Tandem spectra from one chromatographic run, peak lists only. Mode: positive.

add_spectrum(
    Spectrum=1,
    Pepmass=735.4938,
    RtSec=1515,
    mz=[735.495, 310.282, 309.280, 307.264],
    rel_int=[100, 1, 1, 1]
)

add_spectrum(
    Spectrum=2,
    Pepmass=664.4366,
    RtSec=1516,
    mz=[664.438, 663.466],
    rel_int=[100, 3]
)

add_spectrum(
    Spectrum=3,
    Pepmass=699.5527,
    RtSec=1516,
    mz=[699.553, 665.943, 665.439, 664.937, 664.437, 226.952],
    rel_int=[100, 5, 13, 26, 39, 4]
)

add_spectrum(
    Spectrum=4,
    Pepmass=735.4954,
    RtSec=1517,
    mz=[735.495, 310.283, 309.280, 308.268, 307.263],
    rel_int=[100, 1, 2, 1, 1]
)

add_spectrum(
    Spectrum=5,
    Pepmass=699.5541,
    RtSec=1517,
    mz=[699.554, 665.441, 664.940, 664.437],
    rel_int=[100, 7, 16, 23]
)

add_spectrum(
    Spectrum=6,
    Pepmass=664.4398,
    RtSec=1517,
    mz=[664.939, 664.438, 663.461],
    rel_int=[67, 100, 2]
)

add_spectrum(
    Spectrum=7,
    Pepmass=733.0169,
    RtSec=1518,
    mz=[733.016, 731.493, 730.610, 664.942, 664.437, 310.283, 309.280, 307.264],
    rel_int=[25, 76, 20, 19, 27, 17, 100, 77]
)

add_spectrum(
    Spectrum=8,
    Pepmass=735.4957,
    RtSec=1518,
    mz=[735.495, 310.284, 309.280, 308.268, 307.264, 95.085],
    rel_int=[100, 1, 3, 1, 1, 1]
)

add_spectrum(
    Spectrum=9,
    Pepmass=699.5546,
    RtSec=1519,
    mz=[699.554, 665.439, 664.939, 664.436],
    rel_int=[100, 5, 11, 16]
)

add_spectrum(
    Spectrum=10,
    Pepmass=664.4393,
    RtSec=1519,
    mz=[664.939, 664.437, 663.462],
    rel_int=[78, 100, 3]
)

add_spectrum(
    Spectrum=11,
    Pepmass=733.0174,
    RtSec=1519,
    mz=[731.491, 664.940, 664.436, 310.283, 309.279, 308.267, 307.264],
    rel_int=[100, 12, 18, 14, 65, 12, 39]
)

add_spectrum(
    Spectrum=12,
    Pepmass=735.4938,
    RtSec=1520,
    mz=[735.494, 733.002, 309.279, 307.265],
    rel_int=[100, 1, 2, 1]
)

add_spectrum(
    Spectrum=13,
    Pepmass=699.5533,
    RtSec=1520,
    mz=[699.554, 665.944, 665.438, 664.940, 664.437],
    rel_int=[100, 2, 7, 13, 23]
)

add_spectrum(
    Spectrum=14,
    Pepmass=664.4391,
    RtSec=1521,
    mz=[664.938, 664.436, 663.463],
    rel_int=[76, 100, 4]
)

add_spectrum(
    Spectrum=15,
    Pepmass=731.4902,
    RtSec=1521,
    mz=[731.492, 729.602, 729.514, 728.597, 664.938, 664.436, 309.279, 307.263],
    rel_int=[100, 24, 9, 7, 6, 10, 16, 14]
)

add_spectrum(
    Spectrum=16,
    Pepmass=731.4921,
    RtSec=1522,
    mz=[731.492, 729.604, 729.514, 728.599, 664.937, 664.437, 309.281, 307.263],
    rel_int=[100, 32, 13, 6, 7, 11, 10, 9]
)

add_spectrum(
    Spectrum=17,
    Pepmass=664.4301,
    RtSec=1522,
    mz=[664.437, 663.958, 663.459],
    rel_int=[100, 2, 3]
)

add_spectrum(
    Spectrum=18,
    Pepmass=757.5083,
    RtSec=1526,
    mz=[757.507, 307.263],
    rel_int=[100, 2]
)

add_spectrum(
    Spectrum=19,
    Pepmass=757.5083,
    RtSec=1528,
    mz=[757.507, 309.280],
    rel_int=[100, 2]
)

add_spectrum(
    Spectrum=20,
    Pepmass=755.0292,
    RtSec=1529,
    mz=[755.030, 753.503, 309.279, 307.264],
    rel_int=[21, 27, 100, 60]
)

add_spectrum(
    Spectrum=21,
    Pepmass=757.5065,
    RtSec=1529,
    mz=[757.508, 309.279, 307.265],
    rel_int=[100, 2, 2]
)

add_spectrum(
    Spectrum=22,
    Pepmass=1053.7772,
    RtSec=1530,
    mz=[1053.778, 771.522],
    rel_int=[100, 3]
)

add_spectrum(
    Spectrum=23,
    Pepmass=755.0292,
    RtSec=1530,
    mz=[755.029, 753.506, 309.279, 307.264],
    rel_int=[43, 55, 89, 100]
)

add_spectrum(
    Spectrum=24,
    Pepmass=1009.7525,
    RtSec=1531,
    mz=[1009.753, 727.496],
    rel_int=[100, 2]
)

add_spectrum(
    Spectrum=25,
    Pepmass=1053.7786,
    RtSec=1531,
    mz=[1053.779, 843.544, 772.528, 771.520],
    rel_int=[100, 1, 2, 3]
)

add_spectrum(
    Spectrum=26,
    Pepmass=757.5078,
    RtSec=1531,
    mz=[757.618, 757.508],
    rel_int=[4, 100]
)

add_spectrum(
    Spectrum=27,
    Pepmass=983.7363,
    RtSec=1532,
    mz=[983.736],
    rel_int=[100]
)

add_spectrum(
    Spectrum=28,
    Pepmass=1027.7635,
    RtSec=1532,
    mz=[1027.763, 1025.726],
    rel_int=[100, 10]
)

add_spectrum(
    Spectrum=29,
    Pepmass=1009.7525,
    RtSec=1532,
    mz=[1009.754, 799.518, 727.496],
    rel_int=[100, 1, 1]
)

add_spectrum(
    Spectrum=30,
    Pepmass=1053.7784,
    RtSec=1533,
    mz=[1053.778, 843.544, 772.526, 771.523],
    rel_int=[100, 1, 1, 3]
)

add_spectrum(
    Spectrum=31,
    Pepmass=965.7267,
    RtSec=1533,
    mz=[965.727],
    rel_int=[100]
)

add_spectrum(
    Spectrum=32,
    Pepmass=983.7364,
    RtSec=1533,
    mz=[983.738, 981.704],
    rel_int=[100, 3]
)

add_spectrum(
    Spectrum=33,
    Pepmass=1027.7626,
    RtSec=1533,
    mz=[1027.764, 1025.727],
    rel_int=[100, 11]
)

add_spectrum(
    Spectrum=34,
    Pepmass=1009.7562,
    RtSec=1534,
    mz=[1009.753, 813.535, 799.520, 749.580, 728.501, 727.498],
    rel_int=[100, 1, 1, 1, 1, 2]
)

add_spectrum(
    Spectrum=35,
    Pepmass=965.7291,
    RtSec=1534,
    mz=[965.727],
    rel_int=[100]
)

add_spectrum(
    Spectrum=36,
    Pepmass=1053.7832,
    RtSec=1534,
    mz=[1053.781, 857.565, 843.544, 772.527, 771.525],
    rel_int=[100, 1, 2, 2, 4]
)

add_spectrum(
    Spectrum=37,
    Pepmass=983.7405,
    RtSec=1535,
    mz=[983.739, 981.703],
    rel_int=[100, 4]
)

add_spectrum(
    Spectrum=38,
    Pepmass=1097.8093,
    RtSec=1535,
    mz=[1097.805, 816.553, 815.551],
    rel_int=[100, 4, 6]
)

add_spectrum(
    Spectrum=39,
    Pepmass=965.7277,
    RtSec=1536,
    mz=[965.728, 763.554, 755.490, 684.475, 683.470],
    rel_int=[100, 1, 1, 1, 1]
)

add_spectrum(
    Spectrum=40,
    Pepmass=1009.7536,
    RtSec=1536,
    mz=[1009.754, 799.516, 728.501, 727.497],
    rel_int=[100, 1, 1, 1]
)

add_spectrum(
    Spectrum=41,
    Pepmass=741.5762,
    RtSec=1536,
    mz=[741.576, 459.320, 151.048],
    rel_int=[100, 2, 2]
)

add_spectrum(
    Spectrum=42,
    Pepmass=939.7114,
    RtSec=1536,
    mz=[939.713, 763.558],
    rel_int=[100, 2]
)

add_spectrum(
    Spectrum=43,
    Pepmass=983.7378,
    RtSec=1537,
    mz=[983.738, 981.702, 763.559],
    rel_int=[100, 8, 2]
)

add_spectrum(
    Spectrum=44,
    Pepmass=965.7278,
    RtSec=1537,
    mz=[965.728, 763.556, 755.496, 683.472],
    rel_int=[100, 1, 1, 1]
)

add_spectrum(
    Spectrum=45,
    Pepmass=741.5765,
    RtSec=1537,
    mz=[741.576, 724.553, 459.320, 151.049, 123.053],
    rel_int=[100, 1, 3, 1, 1]
)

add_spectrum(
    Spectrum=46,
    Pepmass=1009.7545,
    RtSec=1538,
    mz=[1009.755, 800.523, 799.519, 764.560, 763.558, 728.499, 727.499],
    rel_int=[100, 1, 1, 1, 1, 1, 2]
)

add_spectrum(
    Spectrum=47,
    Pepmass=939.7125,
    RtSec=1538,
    mz=[939.713, 937.678, 763.560],
    rel_int=[100, 1, 2]
)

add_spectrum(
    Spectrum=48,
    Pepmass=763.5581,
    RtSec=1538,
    mz=[763.559, 481.302, 191.041, 174.015, 173.030, 104.008, 62.982],
    rel_int=[100, 6, 4, 2, 3, 5, 3]
)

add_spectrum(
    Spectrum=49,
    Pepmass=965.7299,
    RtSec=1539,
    mz=[965.727, 755.493, 684.474, 683.471],
    rel_int=[100, 1, 1, 1]
)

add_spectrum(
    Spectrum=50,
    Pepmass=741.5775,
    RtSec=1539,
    mz=[741.576, 725.554, 724.551, 460.323, 459.320, 151.049],
    rel_int=[100, 1, 2, 1, 2, 1]
)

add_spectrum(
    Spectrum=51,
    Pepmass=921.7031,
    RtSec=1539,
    mz=[921.702, 639.445],
    rel_int=[100, 1]
)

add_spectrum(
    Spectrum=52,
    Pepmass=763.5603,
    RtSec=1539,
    mz=[763.559, 481.303, 191.041, 174.014, 173.031, 104.009, 62.982],
    rel_int=[100, 7, 5, 2, 3, 3, 1]
)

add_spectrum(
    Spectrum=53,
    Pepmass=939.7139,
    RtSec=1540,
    mz=[939.712, 937.676, 763.555],
    rel_int=[100, 3, 1]
)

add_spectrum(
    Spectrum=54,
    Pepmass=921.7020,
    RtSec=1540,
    mz=[921.702, 711.467],
    rel_int=[100, 1]
)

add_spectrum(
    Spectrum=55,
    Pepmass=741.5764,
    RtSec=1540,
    mz=[741.577, 725.553, 724.549, 460.323, 459.319, 152.032, 151.048, 124.037, 123.053],
    rel_int=[100, 1, 1, 1, 2, 1, 1, 1, 1]
)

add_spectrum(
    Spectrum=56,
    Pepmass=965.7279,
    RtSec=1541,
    mz=[965.728, 755.491, 683.472],
    rel_int=[100, 1, 1]
)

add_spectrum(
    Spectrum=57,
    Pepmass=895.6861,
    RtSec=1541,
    mz=[895.686, 763.556],
    rel_int=[100, 2]
)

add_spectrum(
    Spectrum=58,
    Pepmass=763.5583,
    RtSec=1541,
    mz=[763.558, 481.302, 191.040, 174.014, 173.030, 104.008, 62.981],
    rel_int=[100, 4, 4, 3, 3, 3, 3]
)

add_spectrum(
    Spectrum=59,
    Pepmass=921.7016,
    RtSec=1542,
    mz=[921.701, 639.446],
    rel_int=[100, 1]
)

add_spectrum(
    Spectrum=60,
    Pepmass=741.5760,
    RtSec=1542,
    mz=[741.576, 725.551, 724.549, 460.324, 459.320, 152.032, 151.048, 123.053],
    rel_int=[100, 1, 1, 1, 2, 1, 1, 1]
)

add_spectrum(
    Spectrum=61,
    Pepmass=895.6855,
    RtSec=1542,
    mz=[895.686, 763.561],
    rel_int=[100, 1]
)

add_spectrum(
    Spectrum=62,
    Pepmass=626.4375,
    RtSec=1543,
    mz=[626.437],
    rel_int=[100]
)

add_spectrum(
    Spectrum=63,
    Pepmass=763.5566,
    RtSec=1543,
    mz=[763.559, 482.305, 481.302, 191.042, 174.014, 173.030, 116.992, 104.009, 62.982],
    rel_int=[100, 2, 6, 3, 2, 4, 1, 3, 3]
)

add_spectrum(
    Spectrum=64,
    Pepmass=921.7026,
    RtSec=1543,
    mz=[921.703, 711.468, 639.444],
    rel_int=[100, 1, 1]
)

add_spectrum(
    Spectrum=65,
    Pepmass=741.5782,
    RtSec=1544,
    mz=[741.576, 724.550, 459.322, 151.048, 123.054],
    rel_int=[100, 1, 2, 1, 1]
)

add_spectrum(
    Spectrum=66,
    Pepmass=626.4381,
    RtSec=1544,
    mz=[626.438],
    rel_int=[100]
)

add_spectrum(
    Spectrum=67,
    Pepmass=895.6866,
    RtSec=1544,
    mz=[895.686, 763.560],
    rel_int=[100, 3]
)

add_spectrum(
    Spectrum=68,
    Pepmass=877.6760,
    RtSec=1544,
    mz=[877.675],
    rel_int=[100]
)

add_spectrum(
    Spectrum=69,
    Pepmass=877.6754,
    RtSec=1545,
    mz=[877.676],
    rel_int=[100]
)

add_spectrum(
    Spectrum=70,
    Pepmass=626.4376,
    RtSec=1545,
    mz=[626.438],
    rel_int=[100]
)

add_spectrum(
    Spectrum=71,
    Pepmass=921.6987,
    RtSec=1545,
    mz=[921.702, 639.445],
    rel_int=[100, 1]
)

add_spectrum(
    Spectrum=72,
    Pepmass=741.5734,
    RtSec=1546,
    mz=[741.576, 725.551, 724.550, 460.322, 459.321, 152.031, 151.049, 123.053],
    rel_int=[100, 1, 1, 1, 2, 1, 1, 1]
)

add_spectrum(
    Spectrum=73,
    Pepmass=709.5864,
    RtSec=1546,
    mz=[709.586, 707.622, 427.328, 424.361, 406.354, 115.087, 70.065],
    rel_int=[100, 6, 4, 2, 2, 5, 5]
)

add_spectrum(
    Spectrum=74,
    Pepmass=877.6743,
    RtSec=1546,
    mz=[877.675, 595.419],
    rel_int=[100, 1]
)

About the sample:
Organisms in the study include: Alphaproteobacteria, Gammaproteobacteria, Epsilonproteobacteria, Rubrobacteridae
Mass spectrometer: maXis
Sample: extract: acetone extract of biomass; method: C18 reversed phase, positive ESI, maXis QToF; material: bacterial cells
Study: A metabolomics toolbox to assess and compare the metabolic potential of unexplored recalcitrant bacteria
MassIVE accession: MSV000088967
